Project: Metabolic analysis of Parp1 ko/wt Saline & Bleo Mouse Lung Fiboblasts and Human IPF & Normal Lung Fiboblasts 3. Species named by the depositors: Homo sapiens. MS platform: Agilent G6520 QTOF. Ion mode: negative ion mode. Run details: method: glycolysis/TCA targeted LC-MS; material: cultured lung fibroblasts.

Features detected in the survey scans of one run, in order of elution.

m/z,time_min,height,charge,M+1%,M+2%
330.916,13.21,5.8e2,-,-,-
728.995,13.21,5.7e2,-,-,-
255.823,13.21,5.4e2,-,-,-
192.068,13.23,6.2e2,-,-,-
329.093,13.23,5.5e2,-,-,-
115.039,13.24,5.5e2,-,-,-
281.247,13.26,8.9e2,-,-,-
162.838,13.26,6.2e2,-,-,-
250.976,13.26,5.1e2,-,-,-
286.912,13.27,7.7e2,-,-,-
160.841,13.29,6.9e2,-,-,-
940.003,13.32,5.8e2,-,-,-
223.020,13.34,7.7e2,-,-,-
709.939,13.36,4.9e2,-,-,-
896.020,13.37,1.0e3,-,-,-
316.063,13.37,6.6e2,-,-,-
192.959,13.37,5.9e2,-,-,-
269.249,13.41,5.8e2,-,-,-
423.087,13.41,5.0e2,-,-,-
581.955,13.42,6.7e2,-,-,-
288.908,13.42,5.4e2,-,-,-
118.972,13.42,5.0e2,-,-,-
176.986,13.44,8.4e2,-,-,-
227.200,13.46,1.0e3,-,-,-
435.078,13.46,5.2e2,-,-,-
250.038,13.49,8.4e2,-,-,-
857.980,13.49,8.2e2,-,-,-
270.936,13.49,5.4e2,-,-,-
253.218,13.51,7.7e2,-,-,-
271.157,13.51,6.1e2,-,-,-
330.916,13.51,5.0e2,-,-,-
195.810,13.54,9.4e2,-,-,-
276.051,13.54,5.4e2,-,-,-
174.989,13.56,6.2e2,-,-,-
882.027,13.56,5.2e2,-,-,-
693.972,13.56,4.9e2,-,-,-
271.083,13.57,5.7e2,-,-,-
137.890,13.57,5.1e2,-,-,-
1007.999,13.59,6.1e2,-,-,-
435.085,13.61,5.6e2,-,-,-
